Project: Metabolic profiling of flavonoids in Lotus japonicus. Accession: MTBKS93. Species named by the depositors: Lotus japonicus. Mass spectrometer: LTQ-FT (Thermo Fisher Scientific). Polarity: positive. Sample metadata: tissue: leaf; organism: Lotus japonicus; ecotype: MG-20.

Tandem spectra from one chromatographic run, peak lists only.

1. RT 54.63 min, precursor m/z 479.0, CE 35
major, >20%: m/z 438.0
minor, <20%: m/z 439.0 455.6

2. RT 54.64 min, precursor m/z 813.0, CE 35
major, >20%: m/z 438.0 680.5 736.8 737.5 802.3
minor, <20%: m/z 343.9 439.0 532.0 666.3 679.8 722.8 788.4 789.1 803.0

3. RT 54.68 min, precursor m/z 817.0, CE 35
major, >20%: m/z 438.2 440.1 442.0
minor, <20%: m/z 242.2 344.1 346.2 348.2 439.4 441.1 457.6 531.9 534.0 536.0 619.1

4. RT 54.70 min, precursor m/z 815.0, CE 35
major, >20%: m/z 438.0 440.0
minor, <20%: m/z 242.1 341.9 344.0 346.1 439.0 441.0 441.9 455.5 531.9 534.0 617.1 619.1

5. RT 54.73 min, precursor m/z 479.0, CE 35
major, >20%: m/z 438.0
minor, <20%: m/z 439.0 455.6

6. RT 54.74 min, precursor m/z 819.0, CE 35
major, >20%: m/z 440.0 442.0
minor, <20%: m/z 242.2 244.2 344.0 346.1 348.1 438.1 441.0 443.0 444.0 457.7 533.9 536.0

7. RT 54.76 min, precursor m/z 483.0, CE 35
major, >20%: m/z 441.1 442.0 443.1
minor, <20%: m/z 440.0 458.6 459.5

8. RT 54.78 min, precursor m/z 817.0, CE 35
major, >20%: m/z 437.9 439.9 441.9
minor, <20%: m/z 242.1 344.0 345.9 348.1 439.2 441.0 443.0 532.0 534.0 535.9 619.0

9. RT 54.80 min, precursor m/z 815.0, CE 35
major, >20%: m/z 438.0 439.2 440.1
minor, <20%: m/z 242.2 344.0 346.0 441.1 441.9 455.7 457.6 532.0 533.9 617.0 619.1

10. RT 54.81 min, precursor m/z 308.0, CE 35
major, >20%: m/z 202.0 244.1 245.1 265.9 280.0
minor, <20%: m/z 174.9 180.1 203.1 208.1 209.2 210.1 246.0 267.0 281.0

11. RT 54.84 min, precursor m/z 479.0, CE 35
major, >20%: m/z 438.0
minor, <20%: m/z 438.9 455.6

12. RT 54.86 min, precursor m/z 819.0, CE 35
major, >20%: m/z 440.0 441.9
minor, <20%: m/z 242.1 344.1 346.1 348.1 438.1 439.3 441.0 442.9 444.0 534.0 536.0 619.1

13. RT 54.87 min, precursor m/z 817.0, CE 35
major, >20%: m/z 437.9 440.0 442.1
minor, <20%: m/z 242.1 344.1 346.0 348.1 439.2 441.1 457.4 531.9 533.9 536.0 619.1

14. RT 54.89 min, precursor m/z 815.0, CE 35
major, >20%: m/z 438.0 440.0 442.0
minor, <20%: m/z 242.1 344.1 346.0 439.0 440.8 457.5 531.9 533.9 536.0 617.2 619.0

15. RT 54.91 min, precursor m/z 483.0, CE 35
major, >20%: m/z 440.0 441.0 441.9
minor, <20%: m/z 443.0 459.4

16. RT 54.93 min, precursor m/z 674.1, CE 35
major, >20%: m/z 233.2 297.1 299.1 440.0
minor, <20%: m/z 234.2 295.1 298.1 314.7 437.9 439.0 441.0

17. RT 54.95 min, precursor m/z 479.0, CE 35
major, >20%: m/z 438.1
minor, <20%: m/z 438.9 455.6

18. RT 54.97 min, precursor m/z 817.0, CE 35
major, >20%: m/z 438.1 440.1 442.0
minor, <20%: m/z 242.2 344.1 346.1 348.1 439.4 441.0 457.6 531.9 534.0 536.0 619.1

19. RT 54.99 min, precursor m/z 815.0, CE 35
major, >20%: m/z 438.0 440.0 441.9
minor, <20%: m/z 242.2 343.9 346.0 439.0 440.9 455.4 457.7 532.0 534.1 617.1 619.2

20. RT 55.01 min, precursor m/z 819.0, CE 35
major, >20%: m/z 439.9 442.0
minor, <20%: m/z 242.1 343.9 346.0 348.1 438.0 441.0 443.0 444.1 457.5 534.0 535.9 619.0

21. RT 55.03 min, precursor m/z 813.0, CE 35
major, >20%: m/z 437.9 440.0 737.4
minor, <20%: m/z 242.1 344.0 346.0 439.0 455.6 531.9 534.0 680.5 736.7 789.0 802.7

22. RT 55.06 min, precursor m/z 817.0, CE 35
major, >20%: m/z 438.1 440.0 442.0
minor, <20%: m/z 242.2 344.0 346.1 439.4 441.0 443.0 457.6 532.0 533.9 536.0 619.0

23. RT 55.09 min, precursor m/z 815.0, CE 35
major, >20%: m/z 438.0 439.9
minor, <20%: m/z 242.1 343.9 346.0 438.9 440.9 442.0 455.6 457.5 531.9 533.9 617.0 619.1

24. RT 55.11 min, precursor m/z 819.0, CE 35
major, >20%: m/z 439.9 442.0
minor, <20%: m/z 242.2 244.2 344.0 346.0 347.8 438.0 439.0 441.0 443.1 444.1 534.0 536.0

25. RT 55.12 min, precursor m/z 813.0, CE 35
major, >20%: m/z 438.0 440.0 737.1
minor, <20%: m/z 242.0 344.0 345.9 439.0 455.5 531.9 617.1 680.5 737.9 789.0 802.6

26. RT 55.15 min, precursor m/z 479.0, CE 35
major, >20%: m/z 438.0
minor, <20%: m/z 438.9 455.6

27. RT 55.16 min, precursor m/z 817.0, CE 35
major, >20%: m/z 438.0 439.9 441.9
minor, <20%: m/z 242.2 244.2 343.9 346.0 348.1 439.0 440.9 442.8 457.7 532.1 533.9

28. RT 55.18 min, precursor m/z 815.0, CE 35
major, >20%: m/z 438.1 440.0
minor, <20%: m/z 242.1 342.1 344.1 346.0 439.0 441.0 455.6 457.6 531.9 534.0 617.1 619.1

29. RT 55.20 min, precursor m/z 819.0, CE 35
major, >20%: m/z 440.1 441.2 442.0
minor, <20%: m/z 242.2 346.1 348.1 438.1 439.2 443.0 444.0 457.6 533.9 536.0 619.0

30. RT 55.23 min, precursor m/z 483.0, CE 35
major, >20%: m/z 440.2 441.3 442.0
minor, <20%: m/z 457.6 459.6

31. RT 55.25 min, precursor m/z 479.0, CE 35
major, >20%: m/z 437.9
minor, <20%: m/z 438.9 455.6

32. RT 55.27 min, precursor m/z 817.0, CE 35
major, >20%: m/z 438.0 440.0 441.9
minor, <20%: m/z 242.2 344.0 345.9 348.0 439.2 441.0 457.5 532.1 534.0 536.0 619.1

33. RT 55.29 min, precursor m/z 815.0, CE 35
major, >20%: m/z 438.0 439.1 440.0
minor, <20%: m/z 242.1 343.9 346.0 441.0 442.0 457.5 532.1 533.0 533.9 617.1 619.0

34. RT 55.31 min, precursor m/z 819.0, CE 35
major, >20%: m/z 438.0 439.5 440.1 442.1
minor, <20%: m/z 242.1 244.3 346.0 348.1 441.1 443.1 444.0 533.9 535.7 536.9

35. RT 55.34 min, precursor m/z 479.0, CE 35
major, >20%: m/z 438.0
minor, <20%: m/z 439.0 455.6

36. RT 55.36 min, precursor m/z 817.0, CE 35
major, >20%: m/z 438.0 440.0 441.9
minor, <20%: m/z 242.1 343.9 346.0 438.9 441.0 457.5 532.0 534.0 534.9 535.9 619.1

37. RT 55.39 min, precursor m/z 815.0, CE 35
major, >20%: m/z 438.0 440.0
minor, <20%: m/z 242.1 344.0 346.0 439.0 441.0 455.6 457.6 532.0 533.1 534.0 617.1 619.1

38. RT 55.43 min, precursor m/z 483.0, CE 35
major, >20%: m/z 440.0 441.0 441.9
minor, <20%: m/z 442.9 457.6 458.6 459.5

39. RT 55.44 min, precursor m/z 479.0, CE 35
major, >20%: m/z 438.1
minor, <20%: m/z 439.0 455.5

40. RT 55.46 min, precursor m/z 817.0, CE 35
major, >20%: m/z 437.9 439.9 441.0 442.0
minor, <20%: m/z 242.0 244.2 346.0 347.2 348.1 443.1 444.1 457.6 532.0 534.0

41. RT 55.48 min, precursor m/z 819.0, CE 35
major, >20%: m/z 440.0 441.0 441.9
minor, <20%: m/z 242.2 244.1 344.0 345.9 348.1 438.0 439.3 442.9 444.1 533.9 535.9

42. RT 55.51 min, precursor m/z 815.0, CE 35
major, >20%: m/z 437.9 440.0
minor, <20%: m/z 242.1 344.0 346.0 439.0 441.0 442.0 455.5 457.6 531.9 533.1 534.0 619.1

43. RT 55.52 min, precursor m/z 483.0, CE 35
major, >20%: m/z 440.2 442.0
minor, <20%: m/z 441.1 457.6 459.5

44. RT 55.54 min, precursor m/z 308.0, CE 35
major, >20%: m/z 202.0 244.1 245.2 265.9 280.0
minor, <20%: m/z 175.0 180.2 203.1 208.1 209.1 238.0 266.9 281.0

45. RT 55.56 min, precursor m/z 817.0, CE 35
major, >20%: m/z 438.0 439.9 441.0 441.9
minor, <20%: m/z 242.1 342.0 343.9 345.8 444.0 457.9 532.0 534.0 619.0 721.1

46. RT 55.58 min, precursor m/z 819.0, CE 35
major, >20%: m/z 440.0 441.0 442.0
minor, <20%: m/z 242.1 346.0 348.0 438.0 439.4 443.0 444.1 457.5 533.9 536.0 619.0

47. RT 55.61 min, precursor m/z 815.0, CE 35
major, >20%: m/z 438.0 440.0
minor, <20%: m/z 242.2 342.1 344.0 346.0 439.0 441.0 455.6 457.7 531.9 534.0 617.1 619.0

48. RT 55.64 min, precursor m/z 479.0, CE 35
major, >20%: m/z 438.0
minor, <20%: m/z 439.0 455.5

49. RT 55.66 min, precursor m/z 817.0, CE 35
major, >20%: m/z 438.1 440.0 441.9
minor, <20%: m/z 242.2 344.1 346.1 348.1 439.1 441.0 443.0 457.6 532.0 534.0 619.0

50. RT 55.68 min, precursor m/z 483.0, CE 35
major, >20%: m/z 440.0 441.0 441.9
minor, <20%: m/z 442.9 457.6 458.7 459.6

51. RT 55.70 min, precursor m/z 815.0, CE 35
major, >20%: m/z 438.0 440.0
minor, <20%: m/z 242.2 344.0 345.9 439.0 440.9 442.0 455.5 457.6 532.0 534.0 617.1 619.0

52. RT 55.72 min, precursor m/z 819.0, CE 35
major, >20%: m/z 440.0 442.0
minor, <20%: m/z 242.2 344.1 346.1 348.1 438.1 441.1 443.0 444.0 457.5 459.5 534.0 535.9

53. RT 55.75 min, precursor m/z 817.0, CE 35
major, >20%: m/z 438.1 440.1 442.0
minor, <20%: m/z 242.2 344.0 346.1 348.2 439.4 441.1 457.5 531.9 533.9 535.9 619.0

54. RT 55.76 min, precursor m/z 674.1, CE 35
major, >20%: m/z 233.2 297.0 299.1 439.9
minor, <20%: m/z 234.2 295.1 298.1 314.7 438.0 439.0 441.0

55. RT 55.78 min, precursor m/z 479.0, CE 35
major, >20%: m/z 438.1
minor, <20%: m/z 438.9 455.7

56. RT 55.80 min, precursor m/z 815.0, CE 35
major, >20%: m/z 437.9 439.2 440.0 442.2
minor, <20%: m/z 242.2 344.0 346.1 441.0 455.6 457.5 532.0 534.0 617.2 619.2

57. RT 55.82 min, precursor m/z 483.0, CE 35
major, >20%: m/z 440.0 441.1 442.0
minor, <20%: m/z 443.0 457.5 458.6 459.5

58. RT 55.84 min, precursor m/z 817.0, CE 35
major, >20%: m/z 437.9 440.0 442.0
minor, <20%: m/z 242.1 244.1 343.9 346.1 348.0 439.0 441.0 531.9 534.0 536.1 619.1

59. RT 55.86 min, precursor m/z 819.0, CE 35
major, >20%: m/z 440.0 441.0 442.0
minor, <20%: m/z 242.1 244.0 346.0 348.1 438.0 442.9 444.0 457.3 459.4 533.9 535.9

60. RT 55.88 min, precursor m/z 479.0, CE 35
major, >20%: m/z 438.0
minor, <20%: m/z 439.0 455.6

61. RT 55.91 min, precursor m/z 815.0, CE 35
major, >20%: m/z 438.0 439.9
minor, <20%: m/z 242.1 344.0 346.0 439.0 440.9 441.9 455.5 457.6 531.9 533.9 617.0 619.0

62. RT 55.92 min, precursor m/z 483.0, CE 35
major, >20%: m/z 439.9 441.0 441.9
minor, <20%: m/z 442.9 457.7 458.7 459.6

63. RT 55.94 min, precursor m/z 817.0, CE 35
major, >20%: m/z 438.0 440.0 441.1 442.0
minor, <20%: m/z 242.2 344.0 346.0 348.0 439.1 457.4 531.9 534.0 536.1 619.0

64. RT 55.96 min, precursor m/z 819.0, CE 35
major, >20%: m/z 440.1 442.0
minor, <20%: m/z 242.2 344.1 346.1 348.1 438.2 441.1 443.0 444.0 457.6 459.4 533.9 536.0

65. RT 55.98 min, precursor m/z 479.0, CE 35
major, >20%: m/z 437.9
minor, <20%: m/z 439.1 455.5

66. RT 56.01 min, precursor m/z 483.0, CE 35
major, >20%: m/z 440.4 441.3 442.2
minor, <20%: m/z 439.7 457.6 459.5

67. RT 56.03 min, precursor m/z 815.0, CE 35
major, >20%: m/z 438.0 439.1 440.0
minor, <20%: m/z 242.1 344.0 346.0 441.0 442.1 455.7 457.5 531.9 534.0 617.1 619.1

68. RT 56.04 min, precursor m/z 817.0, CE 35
major, >20%: m/z 438.0 440.0 442.0
minor, <20%: m/z 340.3 344.0 346.1 439.0 441.0 455.9 457.6 531.9 534.1 536.0 619.0

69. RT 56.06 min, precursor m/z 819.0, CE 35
major, >20%: m/z 438.0 440.0 441.2 442.0
minor, <20%: m/z 242.1 344.1 346.0 348.0 439.3 443.0 444.0 534.0 536.0 619.1

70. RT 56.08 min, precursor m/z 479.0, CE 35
major, >20%: m/z 438.1
minor, <20%: m/z 455.6

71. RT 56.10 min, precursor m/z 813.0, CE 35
major, >20%: m/z 438.0 440.1 680.1 680.9 736.8 737.5 802.3
minor, <20%: m/z 242.2 344.0 439.0 531.9 723.1 788.7 803.0

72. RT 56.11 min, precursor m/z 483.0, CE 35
major, >20%: m/z 440.0 441.0 441.9
minor, <20%: m/z 442.9 458.4 459.5

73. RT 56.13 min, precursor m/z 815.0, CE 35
major, >20%: m/z 438.0 440.0 442.1 534.0
minor, <20%: m/z 242.1 343.9 346.0 439.0 441.0 455.5 531.9 533.0 617.1 619.1

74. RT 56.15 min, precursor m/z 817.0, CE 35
major, >20%: m/z 437.9 439.9 441.0 441.9
minor, <20%: m/z 242.1 344.0 345.9 348.0 439.2 444.0 533.9 535.9 619.1 621.1

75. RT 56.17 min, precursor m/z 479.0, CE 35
major, >20%: m/z 438.0
minor, <20%: m/z 439.0 455.5

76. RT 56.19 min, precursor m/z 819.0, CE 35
major, >20%: m/z 440.0 442.0
minor, <20%: m/z 242.1 344.0 346.0 348.0 438.0 439.3 441.0 443.0 444.0 457.2 534.0 535.9

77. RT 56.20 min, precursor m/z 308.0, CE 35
major, >20%: m/z 202.0 244.1 245.1 265.9 280.0
minor, <20%: m/z 175.0 180.2 203.1 208.1 209.2 238.0 266.9 267.9 281.1

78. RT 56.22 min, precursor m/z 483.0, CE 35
major, >20%: m/z 440.0 441.0 441.9
minor, <20%: m/z 443.0 457.3 458.8 459.7

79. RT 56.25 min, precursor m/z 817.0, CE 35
major, >20%: m/z 438.1 440.0 442.0
minor, <20%: m/z 242.0 244.1 344.0 346.1 348.0 439.2 441.0 444.0 457.5 534.0 621.1

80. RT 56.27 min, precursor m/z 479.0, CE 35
major, >20%: m/z 437.9
minor, <20%: m/z 438.9 455.6

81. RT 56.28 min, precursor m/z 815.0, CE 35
major, >20%: m/z 438.0 439.0 440.0 441.9
minor, <20%: m/z 242.0 344.1 345.9 346.9 441.0 454.9 457.1 532.1 533.1 534.1

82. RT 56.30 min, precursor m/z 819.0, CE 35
major, >20%: m/z 440.0 441.2 442.0
minor, <20%: m/z 242.1 344.0 346.0 348.0 438.0 439.1 443.0 444.0 459.5 534.0 535.9

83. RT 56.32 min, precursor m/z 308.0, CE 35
major, >20%: m/z 202.1 244.1 265.9 280.0
minor, <20%: m/z 175.1 180.1 208.1 209.1 216.1 245.1 267.0 267.9 281.0

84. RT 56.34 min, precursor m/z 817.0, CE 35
major, >20%: m/z 437.9 440.0 442.0
minor, <20%: m/z 242.1 343.9 346.0 348.0 439.3 441.0 457.4 531.9 534.0 536.0 619.1

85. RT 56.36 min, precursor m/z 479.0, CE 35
major, >20%: m/z 437.9
minor, <20%: m/z 438.9 455.6

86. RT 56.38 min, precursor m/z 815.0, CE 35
major, >20%: m/z 344.0 438.0 440.0
minor, <20%: m/z 242.1 346.1 439.0 441.0 442.0 455.5 457.5 531.9 534.0 617.0 619.1

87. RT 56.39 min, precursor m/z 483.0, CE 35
major, >20%: m/z 440.3 442.0
minor, <20%: m/z 441.1 457.5 459.5

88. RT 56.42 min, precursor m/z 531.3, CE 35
major, >20%: m/z 233.3 297.1
minor, <20%: m/z 234.3 295.2 298.1 314.7

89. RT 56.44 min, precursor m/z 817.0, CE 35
major, >20%: m/z 438.0 440.0 442.0
minor, <20%: m/z 242.2 344.0 346.1 347.2 348.0 439.1 441.0 443.0 457.6 532.1 534.0

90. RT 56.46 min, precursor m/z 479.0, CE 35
major, >20%: m/z 438.0
minor, <20%: m/z 439.0 455.7

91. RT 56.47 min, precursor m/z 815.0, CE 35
major, >20%: m/z 438.0 440.0 442.0
minor, <20%: m/z 242.3 244.1 345.9 439.1 441.1 455.5 457.2 531.8 534.0 534.8 621.2
